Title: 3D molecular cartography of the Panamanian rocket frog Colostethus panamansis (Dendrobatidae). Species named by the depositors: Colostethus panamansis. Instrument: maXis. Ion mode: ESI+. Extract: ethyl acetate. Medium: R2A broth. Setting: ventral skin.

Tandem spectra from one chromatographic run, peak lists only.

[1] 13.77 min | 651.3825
(169.0423 6%)
(173.0925 7%)
(234.0154 8%)
(271.1709 7%)
(273.1800 8%)
(299.1956 100%)
(300.1984 21%)
(333.1948 8%)
(453.3945 7%)
(462.3495 8%)
(489.3610 6%)
(525.3899 57%)
(526.3875 19%)
(541.3126 8%)
(591.2669 7%)
(649.0974 9%)
(649.2751 11%)
(649.4214 7%)

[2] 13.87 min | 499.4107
(123.0474 9%)
(166.0681 6%)
(173.0831 7%)
(194.0832 6%)
(209.1845 10%)
(215.0053 6%)
(227.0169 8%)
(227.2021 7%)
(232.2092 8%)
(234.0104 13%)
(245.1518 13%)
(271.1688 11%)
(273.1808 100%)
(274.1859 40%)
(369.0722 6%)
(433.2742 6%)
(437.2115 10%)
(451.2676 7%)

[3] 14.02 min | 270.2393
(98.0570 10%)
(126.0914 8%)
(140.1085 23%)
(141.1079 9%)
(149.1340 5%)
(150.0902 5%)
(167.1163 16%)
(168.1026 38%)
(169.0377 5%)
(169.0886 7%)
(207.1452 18%)
(208.1525 16%)
(210.1239 5%)
(225.1604 100%)
(226.1484 24%)
(226.1620 25%)
(227.1593 6%)
(230.1417 8%)

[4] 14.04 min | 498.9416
(111.1167 9%)
(131.0073 7%)
(158.9650 71%)
(165.0875 8%)
(191.0246 8%)
(203.0975 7%)
(209.0167 6%)
(226.9533 100%)
(227.9640 8%)
(234.0139 37%)
(235.0208 10%)
(249.0636 7%)
(251.0314 11%)
(271.1651 12%)
(273.1807 43%)
(297.0027 9%)
(321.0936 8%)
(497.3988 12%)

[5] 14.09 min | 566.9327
(103.0367 4%)
(154.0491 4%)
(156.9849 4%)
(158.9651 42%)
(161.0197 6%)
(200.9550 5%)
(226.9522 100%)
(227.9518 5%)
(233.0338 4%)
(234.0167 15%)
(234.1084 4%)
(273.1793 7%)
(281.2980 8%)
(282.2833 5%)
(310.3028 9%)
(546.2018 4%)
(564.3910 5%)
(564.6388 4%)

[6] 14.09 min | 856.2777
(158.9653 42%)
(162.1140 46%)
(190.9253 28%)
(216.9245 80%)
(218.9237 46%)
(226.9555 100%)
(242.9232 32%)
(255.9616 28%)
(299.1977 39%)
(344.8690 28%)
(352.8940 50%)
(355.0732 51%)
(356.0765 28%)
(359.0188 30%)
(373.1143 47%)
(374.1048 27%)
(397.2310 30%)
(527.2729 29%)

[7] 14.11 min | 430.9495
(158.9643 100%)
(162.0535 5%)
(188.1170 4%)
(216.0793 5%)
(226.9508 31%)
(228.9489 4%)
(234.0123 9%)
(258.0317 5%)
(272.0083 4%)
(311.2980 5%)
(365.1301 5%)
(429.2839 5%)
(429.3286 4%)

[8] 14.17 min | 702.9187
(158.9655 21%)
(159.9685 1%)
(216.9206 1%)
(226.9520 100%)
(227.9542 3%)
(228.9574 2%)
(234.0155 1%)
(294.9385 5%)
(362.9283 19%)
(363.9300 1%)
(430.9113 5%)
(566.9077 1%)

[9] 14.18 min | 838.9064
(158.9634 7%)
(226.9516 100%)
(227.9553 5%)
(234.0182 1%)
(251.0294 2%)
(294.9399 10%)
(362.9255 42%)
(363.9298 4%)
(391.9796 1%)
(399.1747 1%)
(430.9160 31%)
(431.9081 1%)
(498.8995 7%)
(499.8945 1%)
(566.8951 3%)
(566.9365 1%)
(634.8917 3%)

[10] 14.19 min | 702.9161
(158.9639 21%)
(159.9680 1%)
(226.9517 100%)
(227.9614 2%)
(234.0158 1%)
(294.9430 5%)
(362.9266 12%)
(430.9164 6%)

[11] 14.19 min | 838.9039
(158.9642 10%)
(200.9525 1%)
(226.9522 100%)
(227.9561 4%)
(294.9393 9%)
(362.9270 47%)
(363.9266 2%)
(377.2588 1%)
(430.9142 41%)
(431.9233 3%)
(432.9236 1%)
(498.9033 8%)
(566.8989 3%)
(567.9019 1%)
(634.8662 2%)
(702.8670 1%)
(770.8449 1%)

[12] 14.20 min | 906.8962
(158.9628 7%)
(226.9521 100%)
(227.9526 3%)
(228.9583 2%)
(294.9406 11%)
(362.9278 61%)
(363.9239 1%)
(364.9294 1%)
(430.9155 51%)
(430.9977 1%)
(431.9140 3%)
(432.9185 3%)
(498.9037 16%)
(566.8871 11%)
(634.8725 8%)
(702.8687 5%)
(770.8453 1%)
(838.8593 1%)

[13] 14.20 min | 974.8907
(158.9660 9%)
(226.9515 100%)
(242.9242 3%)
(294.9374 11%)
(295.9418 4%)
(362.9262 53%)
(363.9316 2%)
(364.9274 2%)
(430.9141 73%)
(431.9185 5%)
(432.9248 2%)
(498.9027 28%)
(499.9148 3%)
(566.8853 20%)
(567.8820 2%)
(634.8751 12%)
(702.8613 11%)
(770.8621 3%)

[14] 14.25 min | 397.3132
(98.0983 3%)
(126.0904 3%)
(178.0898 3%)
(180.1021 5%)
(182.1304 3%)
(194.0791 9%)
(207.1234 3%)
(209.1334 3%)
(234.1159 10%)
(236.1256 5%)
(237.1337 4%)
(263.1732 3%)
(291.1719 59%)
(292.1747 10%)
(293.1801 5%)
(296.2047 3%)
(336.2303 100%)
(337.2337 21%)

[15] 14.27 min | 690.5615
(95.0840 2%)
(103.1207 2%)
(109.1005 2%)
(111.1159 2%)
(121.1036 6%)
(137.1346 2%)
(140.0701 2%)
(226.9513 2%)
(237.2189 6%)
(239.2352 3%)
(240.2366 3%)
(280.2647 7%)
(282.2792 4%)
(311.2532 2%)
(313.2781 3%)
(549.4863 100%)
(550.4908 36%)
(551.4933 11%)

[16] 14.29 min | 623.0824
(168.0005 7%)
(269.9350 7%)
(287.9490 11%)
(288.9321 6%)
(331.9502 17%)
(351.9628 7%)
(393.9697 15%)
(395.9731 9%)
(413.9781 23%)
(414.9614 6%)
(415.9734 11%)
(455.9883 20%)
(457.9859 6%)
(475.9962 26%)
(477.9914 37%)
(540.0074 100%)
(541.0065 13%)
(558.0150 42%)

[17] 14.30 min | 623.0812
(248.9786 7%)
(269.9402 8%)
(287.9480 7%)
(289.9434 10%)
(331.9577 22%)
(349.9646 7%)
(351.9562 12%)
(393.9716 20%)
(395.9607 9%)
(413.9768 17%)
(415.9733 17%)
(455.9880 25%)
(475.9959 31%)
(477.9886 40%)
(540.0057 100%)
(541.0058 25%)
(558.0185 36%)
(559.0064 7%)

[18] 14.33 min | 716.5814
(107.0882 5%)
(109.1026 8%)
(113.0416 4%)
(120.9735 4%)
(121.1139 4%)
(140.0796 4%)
(163.1475 4%)
(237.2143 5%)
(265.2541 5%)
(280.2641 4%)
(311.2546 10%)
(575.5028 100%)
(576.3571 5%)
(576.5031 54%)
(577.5194 9%)
(627.3675 4%)
(713.4363 5%)
(713.5083 4%)

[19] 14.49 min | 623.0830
(269.9366 6%)
(287.9479 5%)
(289.9434 7%)
(290.9289 6%)
(331.9544 12%)
(351.9609 9%)
(353.9615 5%)
(393.9708 16%)
(395.9633 5%)
(413.9771 13%)
(415.9714 16%)
(455.9893 19%)
(457.9820 6%)
(475.9951 22%)
(477.9877 38%)
(540.0067 100%)
(541.0124 11%)
(558.0181 34%)

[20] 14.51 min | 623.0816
(289.9442 8%)
(329.9572 5%)
(331.9531 13%)
(349.9658 5%)
(351.9589 7%)
(353.9581 7%)
(393.9692 28%)
(395.9663 6%)
(413.9783 13%)
(415.9744 15%)
(455.9852 21%)
(457.9866 8%)
(475.9932 26%)
(477.9901 43%)
(478.9854 8%)
(540.0061 100%)
(541.0102 13%)
(558.0143 30%)

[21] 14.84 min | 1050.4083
(127.0385 8%)
(145.0496 17%)
(163.0594 28%)
(317.0639 31%)
(325.1146 100%)
(326.1182 9%)
(348.0687 12%)
(443.1001 20%)
(479.1114 18%)
(480.1341 7%)
(487.1791 9%)
(564.1573 6%)
(622.0328 10%)
(641.1724 15%)
(642.1688 7%)
(669.3479 7%)
(793.2089 8%)
(803.2169 19%)

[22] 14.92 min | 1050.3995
(145.0503 26%)
(163.0628 48%)
(299.0507 37%)
(317.0648 36%)
(318.0719 8%)
(325.1132 100%)
(326.1185 14%)
(348.0737 9%)
(425.0934 12%)
(443.0982 25%)
(479.1174 29%)
(483.1549 18%)
(487.1689 20%)
(623.1407 10%)
(641.1725 46%)
(645.2173 10%)
(803.2134 11%)
(804.2127 16%)

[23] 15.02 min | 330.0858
(100.0424 10%)
(115.0105 10%)
(120.0330 7%)
(136.0617 100%)
(144.9736 7%)
(149.0685 13%)
(151.0692 8%)
(171.8948 8%)
(174.0838 7%)
(198.0192 8%)
(207.8944 7%)
(212.1219 8%)
(214.9733 7%)
(218.9093 11%)
(226.9231 7%)
(233.0124 7%)
(237.9339 8%)
(281.1068 9%)

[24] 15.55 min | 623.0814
(269.9350 5%)
(289.9429 6%)
(291.9377 5%)
(329.9569 6%)
(331.9537 13%)
(351.9610 8%)
(393.9732 25%)
(395.9643 5%)
(413.9779 14%)
(415.9760 12%)
(455.9883 20%)
(457.9830 7%)
(475.9939 22%)
(477.9901 38%)
(478.9900 6%)
(540.0069 100%)
(541.0088 9%)
(558.0165 34%)

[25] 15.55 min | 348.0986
(95.0433 7%)
(98.9844 12%)
(112.0777 7%)
(114.0587 8%)
(120.0156 8%)
(136.0615 100%)
(137.0657 13%)
(138.0571 6%)
(140.0639 14%)
(152.0531 13%)
(164.9960 13%)
(198.0796 10%)
(217.0642 7%)
(232.0991 6%)
(236.0094 6%)
(305.1359 7%)
(332.9512 7%)
(340.1425 7%)

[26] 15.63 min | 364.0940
(110.0395 4%)
(135.0336 12%)
(144.0813 4%)
(152.0569 100%)
(153.0459 13%)
(164.9904 4%)
(186.9332 5%)
(190.0669 4%)
(214.9789 3%)
(219.0798 4%)
(249.9143 4%)
(254.0890 5%)
(269.8987 3%)
(281.1201 3%)
(298.9722 4%)
(313.0797 4%)
(323.1440 5%)
(325.8811 4%)

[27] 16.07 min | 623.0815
(269.9377 5%)
(289.9433 8%)
(290.9299 5%)
(331.9549 11%)
(351.9607 10%)
(373.9643 5%)
(393.9711 31%)
(395.9669 6%)
(413.9767 17%)
(415.9722 14%)
(455.9874 23%)
(457.9847 7%)
(475.9933 26%)
(477.9906 43%)
(478.9867 5%)
(540.0060 100%)
(541.0101 14%)
(558.0163 37%)

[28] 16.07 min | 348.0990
(98.9884 11%)
(107.0535 7%)
(110.0385 7%)
(136.0629 100%)
(150.9509 6%)
(152.0561 10%)
(164.9932 19%)
(191.0387 7%)
(202.9613 7%)
(206.0720 6%)
(225.7762 6%)
(231.0393 7%)
(236.9430 7%)
(250.0546 6%)
(280.9353 6%)
(287.9901 8%)
(297.9968 6%)
(300.1068 8%)

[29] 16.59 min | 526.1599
(98.9855 9%)
(117.0538 6%)
(122.0607 7%)
(152.0552 62%)
(164.1095 7%)
(177.0670 7%)
(202.0721 21%)
(204.0408 6%)
(215.0584 6%)
(229.0163 8%)
(231.0518 8%)
(268.1108 13%)
(296.1007 40%)
(314.1075 100%)
(315.1161 27%)
(396.2684 8%)
(420.9180 6%)
(439.4348 6%)

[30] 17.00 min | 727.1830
(112.0501 8%)
(152.0579 100%)
(153.0436 6%)
(355.8857 6%)
(364.0678 46%)
(365.0578 8%)
(395.1187 5%)
(409.1478 5%)
(528.8984 6%)
(529.9220 6%)
(539.9948 9%)
(596.2454 7%)
(620.2197 6%)
(622.0259 17%)
(659.2565 7%)
(690.9672 7%)
(705.9614 5%)
(724.0079 7%)

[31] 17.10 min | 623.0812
(269.9368 5%)
(289.9457 7%)
(291.9396 5%)
(331.9546 11%)
(351.9603 9%)
(353.9571 7%)
(393.9715 20%)
(395.9675 5%)
(413.9761 15%)
(415.9720 15%)
(455.9885 20%)
(457.9852 7%)
(475.9955 22%)
(477.9900 39%)
(478.9881 5%)
(540.0056 100%)
(541.0106 14%)
(558.0184 33%)

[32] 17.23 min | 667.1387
(152.0584 19%)
(196.0749 4%)
(201.0716 3%)
(356.9292 4%)
(371.8834 4%)
(400.9450 4%)
(402.0010 3%)
(412.9516 4%)
(443.1145 5%)
(453.5430 3%)
(477.9376 4%)
(478.0031 6%)
(540.0084 7%)
(611.2202 4%)
(622.0284 100%)
(623.0327 29%)
(624.0018 4%)
(624.0420 8%)

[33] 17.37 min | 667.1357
(152.0583 10%)
(227.0673 3%)
(229.0905 3%)
(306.0417 3%)
(330.9383 4%)
(347.0124 5%)
(377.9303 4%)
(389.0990 3%)
(400.1159 3%)
(402.2352 4%)
(420.0894 3%)
(440.4309 4%)
(539.9981 5%)
(541.0038 4%)
(558.0172 4%)
(622.0270 100%)
(623.0341 20%)
(624.0311 5%)

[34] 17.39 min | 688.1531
(152.0593 100%)
(152.0918 6%)
(153.0405 6%)
(178.0651 7%)
(314.1100 10%)
(315.1235 5%)
(354.9572 5%)
(364.0653 19%)
(368.9934 6%)
(383.0067 5%)
(395.8431 5%)
(439.4428 7%)
(474.8407 6%)
(517.8607 5%)
(558.4941 5%)
(622.0363 5%)

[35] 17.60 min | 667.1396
(136.0599 3%)
(249.0473 3%)
(308.9567 3%)
(325.0436 3%)
(347.0262 23%)
(359.8960 2%)
(362.0212 3%)
(362.9808 4%)
(415.9839 3%)
(452.5233 3%)
(469.3372 2%)
(513.9343 3%)
(523.7474 3%)
(524.9493 4%)
(540.0232 4%)
(558.0126 5%)
(622.0297 100%)
(623.0362 13%)

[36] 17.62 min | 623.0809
(287.9489 5%)
(289.9438 7%)
(290.9286 6%)
(331.9542 13%)
(351.9615 9%)
(373.9649 5%)
(393.9704 25%)
(395.9663 6%)
(413.9762 14%)
(415.9723 14%)
(455.9875 18%)
(457.9842 7%)
(475.9929 23%)
(477.9882 39%)
(478.9857 6%)
(540.0062 100%)
(541.0095 11%)
(558.0165 33%)

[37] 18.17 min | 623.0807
(287.9481 4%)
(289.9431 7%)
(329.9585 4%)
(331.9555 14%)
(351.9613 9%)
(353.9572 5%)
(373.9645 4%)
(393.9691 24%)
(413.9776 17%)
(415.9731 13%)
(455.9880 23%)
(457.9831 8%)
(475.9935 24%)
(477.9903 40%)
(478.9883 5%)
(540.0065 100%)
(541.0087 12%)
(558.0177 34%)

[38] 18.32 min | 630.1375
(98.0298 12%)
(112.0498 100%)
(126.0578 10%)
(129.1018 13%)
(152.0565 38%)
(153.0664 12%)
(183.0772 12%)
(190.0965 13%)
(199.0686 16%)
(210.0704 12%)
(225.0957 12%)
(227.0668 17%)
(229.0972 18%)
(297.1469 10%)
(307.0273 11%)
(457.2072 11%)
(477.2332 10%)
(612.2164 14%)

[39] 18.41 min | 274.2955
(102.0898 9%)
(106.0823 22%)
(130.0582 10%)
(152.0919 7%)
(154.0727 6%)
(156.0815 16%)
(156.1036 6%)
(179.0778 7%)
(181.1586 7%)
(184.0769 14%)
(184.9438 7%)
(198.0570 7%)
(228.1241 7%)
(228.2462 7%)
(230.2493 16%)
(249.9905 7%)
(256.2668 100%)
(257.2652 8%)

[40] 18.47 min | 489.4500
(111.0595 7%)
(114.0367 9%)
(120.0847 9%)
(131.0089 7%)
(143.0786 8%)
(152.0554 7%)
(166.0815 8%)
(188.0731 7%)
(188.1101 8%)
(190.9793 8%)
(194.1194 7%)
(199.0528 9%)
(256.0804 8%)
(393.1464 9%)
(426.3400 9%)
(444.3493 100%)
(445.3520 36%)
(446.3686 17%)

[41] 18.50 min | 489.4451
(131.0524 4%)
(152.0345 4%)
(164.0316 5%)
(181.0979 4%)
(184.0757 4%)
(199.0702 5%)
(200.0734 4%)
(226.0993 4%)
(247.1294 6%)
(308.1285 4%)
(328.2130 4%)
(416.1566 4%)
(426.3322 8%)
(443.2285 5%)
(444.3498 100%)
(445.3549 14%)
(446.3416 13%)
(447.3434 6%)

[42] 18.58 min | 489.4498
(99.0785 8%)
(115.0613 10%)
(152.0559 8%)
(176.0784 8%)
(188.0332 8%)
(205.1123 12%)
(217.0098 8%)
(309.1917 8%)
(314.9938 8%)
(324.2292 8%)
(340.2252 8%)
(426.3334 18%)
(430.9921 8%)
(444.3488 100%)
(445.3507 29%)
(446.3452 61%)
(447.3578 11%)
(460.1671 9%)

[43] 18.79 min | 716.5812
(110.0978 9%)
(138.1415 9%)
(157.1020 8%)
(174.0325 9%)
(181.0817 15%)
(195.0887 8%)
(209.1145 9%)
(219.0998 14%)
(240.0784 8%)
(243.0563 8%)
(265.2611 12%)
(274.0647 8%)
(280.2657 18%)
(325.2806 8%)
(455.3173 8%)
(575.5034 100%)
(576.5085 69%)
(577.5240 13%)

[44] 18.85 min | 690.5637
(97.0991 5%)
(103.1232 5%)
(121.0995 11%)
(135.0789 10%)
(152.0548 11%)
(200.8943 5%)
(219.2161 5%)
(233.0290 5%)
(237.2289 14%)
(239.2330 15%)
(280.2606 9%)
(311.2526 5%)
(313.2745 6%)
(341.2018 8%)
(436.2812 5%)
(549.4883 100%)
(550.4875 46%)
(551.4942 17%)

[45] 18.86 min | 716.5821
(109.0995 11%)
(121.1053 8%)
(136.1300 10%)
(137.0620 8%)
(148.9870 10%)
(163.1618 10%)
(232.1388 9%)
(237.2213 13%)
(245.1828 8%)
(279.1574 8%)
(281.1650 9%)
(311.2502 9%)
(339.2800 9%)
(404.0870 8%)
(463.2813 8%)
(575.5054 100%)
(576.5021 56%)
(577.5191 16%)

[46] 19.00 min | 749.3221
(103.1234 41%)
(221.0854 37%)
(223.0921 46%)
(235.0881 42%)
(357.1347 41%)
(394.1689 37%)
(437.1938 70%)
(442.2500 38%)
(462.2351 38%)
(546.4803 38%)
(547.0762 40%)
(547.6938 40%)
(569.2702 43%)
(632.2150 67%)
(634.1392 46%)
(659.2700 100%)
(660.2938 76%)
(660.4257 45%)

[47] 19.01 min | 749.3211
(111.0792 24%)
(167.0924 27%)
(173.0797 22%)
(184.0760 50%)
(210.0487 24%)
(251.9113 27%)
(308.2007 24%)
(339.2156 29%)
(344.0547 25%)
(351.2163 25%)
(405.2191 24%)
(421.2264 25%)
(431.2828 25%)
(479.1824 25%)
(613.2822 29%)
(659.2640 100%)
(660.2728 43%)
(703.2545 51%)

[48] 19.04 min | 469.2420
(132.9913 60%)
(173.1303 53%)
(177.0547 50%)
(209.0763 100%)
(209.0998 49%)
(237.0147 58%)
(245.1106 51%)
(254.1662 60%)
(261.1405 51%)
(289.1678 59%)
(312.1808 52%)
(338.1658 56%)
(360.1889 55%)
(399.2866 50%)
(431.3923 51%)
(466.2385 74%)
(466.2729 68%)
(467.3237 60%)

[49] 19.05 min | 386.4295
(96.0919 4%)
(123.1119 4%)
(149.0720 4%)
(247.0442 4%)
(271.2271 4%)
(287.1770 5%)
(305.1673 4%)
(323.0804 4%)
(324.3762 6%)
(330.0591 5%)
(338.3798 39%)
(339.3867 12%)
(350.3741 11%)
(351.3748 5%)
(367.3347 4%)
(368.3907 100%)
(369.3853 11%)
(384.1365 4%)

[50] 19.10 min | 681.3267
(117.0663 14%)
(123.0390 19%)
(168.0585 14%)
(192.0620 14%)
(237.1227 16%)
(287.1517 20%)
(321.2424 18%)
(350.1409 15%)
(365.1386 16%)
(383.2138 20%)
(437.1914 15%)
(437.2225 16%)
(545.2652 32%)
(589.2612 23%)
(591.2772 100%)
(592.2755 20%)
(593.2896 25%)
(635.2721 77%)

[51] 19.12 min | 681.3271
(191.1403 12%)
(201.0282 10%)
(203.1158 12%)
(207.0936 14%)
(222.1532 11%)
(253.1070 11%)
(320.1812 10%)
(325.1545 11%)
(341.1114 11%)
(351.2131 19%)
(381.2809 13%)
(545.2790 40%)
(591.2817 100%)
(592.2783 34%)
(593.2912 14%)
(635.2651 24%)
(636.2926 11%)
(679.4529 13%)

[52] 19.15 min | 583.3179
(118.9791 31%)
(122.1045 33%)
(125.0263 31%)
(154.0984 31%)
(194.0574 28%)
(209.0767 31%)
(224.0955 27%)
(229.0968 27%)
(241.1406 32%)
(270.9493 31%)
(271.1572 33%)
(293.0785 34%)
(304.1774 27%)
(371.1646 36%)
(386.1746 27%)
(531.2346 33%)
(538.2847 55%)
(558.0172 100%)

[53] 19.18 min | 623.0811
(204.9751 5%)
(274.9323 5%)
(289.9431 7%)
(331.9557 9%)
(351.9617 10%)
(352.9427 5%)
(393.9696 20%)
(395.9685 6%)
(413.9770 13%)
(415.9758 13%)
(455.9870 19%)
(457.9835 9%)
(475.9949 23%)
(477.9903 37%)
(540.0054 100%)
(541.0086 10%)
(558.0159 32%)
(559.0154 5%)

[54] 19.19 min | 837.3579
(99.0644 49%)
(118.0861 48%)
(198.0725 45%)
(245.1407 45%)
(251.1324 81%)
(263.9944 46%)
(265.1068 45%)
(380.1872 50%)
(423.0031 52%)
(455.2834 58%)
(461.1438 47%)
(479.3669 57%)
(499.2046 64%)
(579.1840 48%)
(605.1388 46%)
(747.2926 90%)
(748.3000 100%)
(835.5635 51%)

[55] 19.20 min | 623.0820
(269.9395 8%)
(287.9466 7%)
(289.9440 10%)
(291.9379 7%)
(331.9542 20%)
(351.9612 10%)
(352.9444 6%)
(393.9724 23%)
(395.9615 6%)
(413.9771 15%)
(415.9702 14%)
(455.9871 19%)
(457.9846 8%)
(475.9947 24%)
(477.9895 46%)
(540.0064 100%)
(541.0084 18%)
(558.0179 32%)

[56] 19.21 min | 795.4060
(123.0419 28%)
(144.0853 34%)
(226.1528 27%)
(256.0129 26%)
(315.1471 25%)
(401.2338 30%)
(402.2296 31%)
(410.3842 29%)
(507.4472 29%)
(659.3348 52%)
(680.4411 26%)
(700.1053 28%)
(703.3447 28%)
(705.3455 100%)
(706.3480 31%)
(749.3539 80%)
(767.1931 29%)
(793.4966 27%)

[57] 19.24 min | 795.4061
(99.0785 51%)
(131.0352 54%)
(133.0144 59%)
(140.0705 59%)
(166.0794 49%)
(195.1064 54%)
(205.0469 66%)
(223.1302 49%)
(235.1792 65%)
(313.1845 66%)
(327.9251 52%)
(331.1262 50%)
(401.2113 51%)
(413.0038 60%)
(417.1693 52%)
(489.2307 53%)
(501.2957 49%)
(793.5089 100%)

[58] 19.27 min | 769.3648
(106.9677 50%)
(132.0387 81%)
(141.9792 44%)
(152.1154 45%)
(195.0591 61%)
(244.2171 45%)
(265.1057 67%)
(292.1834 50%)
(346.2463 55%)
(425.2401 53%)
(469.2604 52%)
(513.2013 62%)
(517.1688 48%)
(593.2665 48%)
(679.3019 48%)
(705.4301 45%)
(750.3911 50%)
(767.3365 100%)

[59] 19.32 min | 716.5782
(98.9862 5%)
(109.1015 6%)
(135.1149 4%)
(233.2253 3%)
(237.2210 7%)
(247.2387 5%)
(265.2531 8%)
(280.2686 5%)
(282.2761 5%)
(291.2234 6%)
(357.1275 3%)
(445.3708 3%)
(548.4175 3%)
(575.5028 100%)
(576.5066 25%)
(577.5174 10%)
(659.2694 4%)
(713.3535 3%)

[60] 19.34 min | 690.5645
(98.1061 4%)
(121.1033 10%)
(123.0408 4%)
(135.1175 4%)
(149.1261 5%)
(155.0130 3%)
(219.2137 4%)
(237.2212 6%)
(239.2387 10%)
(254.2488 3%)
(280.2626 9%)
(293.1525 4%)
(311.2649 5%)
(395.2131 3%)
(547.4771 3%)
(549.4868 100%)
(550.4926 44%)
(551.4979 11%)

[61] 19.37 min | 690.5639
(95.0839 6%)
(135.1187 6%)
(136.1212 4%)
(149.1357 8%)
(191.0632 3%)
(221.0837 3%)
(237.2212 8%)
(239.2397 9%)
(280.2640 5%)
(282.2748 3%)
(311.2655 3%)
(312.2607 3%)
(375.2478 3%)
(547.4836 3%)
(549.4888 100%)
(550.4896 35%)
(550.6655 3%)
(551.4927 11%)

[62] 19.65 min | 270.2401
(98.0616 16%)
(108.0468 12%)
(112.0787 8%)
(125.0727 7%)
(139.0859 28%)
(140.1047 33%)
(167.1163 15%)
(168.1040 44%)
(180.1383 11%)
(207.1518 24%)
(208.1058 9%)
(224.1267 18%)
(225.1606 100%)
(226.1430 10%)
(226.1585 12%)
(227.1461 13%)
(229.0802 18%)
(238.2056 7%)

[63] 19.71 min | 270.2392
(99.0467 10%)
(107.0743 10%)
(109.1054 9%)
(114.0553 7%)
(131.0883 9%)
(139.0867 22%)
(152.0698 7%)
(167.1182 32%)
(168.1005 45%)
(179.1199 14%)
(196.1000 8%)
(207.1477 22%)
(208.1566 11%)
(224.1352 12%)
(225.1607 100%)
(226.1012 7%)
(226.1468 36%)
(230.1472 19%)

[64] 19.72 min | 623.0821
(287.9503 5%)
(289.9475 7%)
(290.9271 5%)
(291.9369 5%)
(331.9563 11%)
(333.9457 5%)
(351.9600 10%)
(353.9529 8%)
(393.9704 19%)
(413.9767 11%)
(415.9749 17%)
(455.9869 23%)
(457.9890 6%)
(475.9944 24%)
(477.9916 41%)
(540.0043 100%)
(541.0057 15%)
(558.0185 40%)

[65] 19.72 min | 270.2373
(98.0590 8%)
(139.0865 6%)
(140.1089 18%)
(167.1213 9%)
(168.1024 24%)
(173.0838 7%)
(183.1175 8%)
(189.0987 15%)
(195.1206 10%)
(211.1360 7%)
(224.0926 7%)
(224.1317 9%)
(225.1609 100%)
(226.1545 36%)
(229.0257 6%)
(229.0759 11%)
(236.2031 7%)
(244.1467 8%)

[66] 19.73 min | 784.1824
(95.0868 42%)
(141.0557 48%)
(169.0868 80%)
(214.1304 48%)
(233.2236 41%)
(274.9818 43%)
(275.1266 43%)
(286.1686 100%)
(311.1823 41%)
(337.1094 41%)
(415.1998 41%)
(429.2256 46%)
(524.2907 55%)
(554.0095 70%)
(727.6909 54%)
(737.9662 43%)
(781.3641 42%)
(782.5259 39%)

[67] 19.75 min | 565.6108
(125.0670 7%)
(229.0522 28%)
(237.1035 7%)
(245.0211 7%)
(281.2905 8%)
(282.2790 87%)
(283.2803 32%)
(297.9434 12%)
(299.3123 22%)
(309.2949 9%)
(309.3325 20%)
(310.3103 100%)
(311.3128 53%)
(311.9278 8%)
(315.9337 8%)
(327.3353 14%)
(563.3001 8%)
(563.3489 9%)

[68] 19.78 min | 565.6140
(179.0879 11%)
(210.0722 8%)
(223.0161 8%)
(229.0515 18%)
(232.0659 10%)
(239.0825 8%)
(281.2999 19%)
(282.2809 100%)
(283.2796 8%)
(293.9279 10%)
(297.9468 13%)
(299.3047 27%)
(309.3222 15%)
(310.3096 89%)
(311.3122 19%)
(327.3333 18%)
(328.3464 8%)
(360.3282 10%)

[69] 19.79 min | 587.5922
(147.1196 59%)
(152.0700 61%)
(170.9182 81%)
(179.0683 64%)
(248.0657 94%)
(249.1682 67%)
(261.0829 74%)
(271.1128 57%)
(307.1359 59%)
(325.1587 66%)
(351.1686 72%)
(434.9861 76%)
(455.2220 82%)
(482.2137 59%)
(549.3749 57%)
(558.0326 100%)
(569.3301 56%)
(585.3122 79%)

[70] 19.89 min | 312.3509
(101.0237 50%)
(102.0979 100%)
(110.0554 68%)
(116.1022 52%)
(135.0977 47%)
(137.1292 52%)
(153.0603 58%)
(158.1510 74%)
(183.0946 60%)
(211.0783 50%)
(212.0901 50%)
(214.2177 50%)
(217.0104 52%)
(240.7857 48%)
(266.1374 93%)
(268.1023 53%)
(270.1249 62%)
(310.3298 65%)

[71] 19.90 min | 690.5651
(95.0860 9%)
(136.1231 10%)
(149.1285 9%)
(153.0586 7%)
(206.0867 8%)
(219.2184 8%)
(222.8960 7%)
(225.1128 10%)
(270.1930 8%)
(314.2808 7%)
(330.3825 8%)
(345.2568 8%)
(444.1431 7%)
(493.0888 7%)
(549.4877 100%)
(550.4916 29%)
(551.4974 10%)
(630.5162 14%)

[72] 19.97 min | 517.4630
(137.0746 39%)
(153.1340 38%)
(180.0340 39%)
(183.0456 32%)
(193.1207 34%)
(251.0316 34%)
(252.1077 35%)
(254.0305 34%)
(263.1990 34%)
(266.1215 42%)
(290.1149 36%)
(325.0487 32%)
(353.1565 36%)
(423.2610 35%)
(431.1972 33%)
(457.3667 37%)
(461.3608 34%)
(515.3494 100%)

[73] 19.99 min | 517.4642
(104.9916 24%)
(113.0605 24%)
(126.0994 28%)
(140.0728 23%)
(140.9083 23%)
(176.0668 26%)
(179.0479 24%)
(185.9802 22%)
(193.1676 31%)
(194.0867 24%)
(233.1823 21%)
(251.0399 29%)
(259.1197 27%)
(323.1319 23%)
(331.1053 30%)
(359.2514 25%)
(445.1984 26%)
(515.3448 100%)

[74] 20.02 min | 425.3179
(151.1567 63%)
(154.8662 80%)
(155.0191 100%)
(171.0153 66%)
(179.1068 91%)
(184.1340 66%)
(217.0218 65%)
(225.9529 70%)
(237.1118 87%)
(243.1589 63%)
(367.1252 64%)
(379.2411 64%)
(381.2850 91%)
(382.2372 74%)
(406.2699 94%)
(422.3571 65%)
(423.1191 64%)
(423.2160 66%)
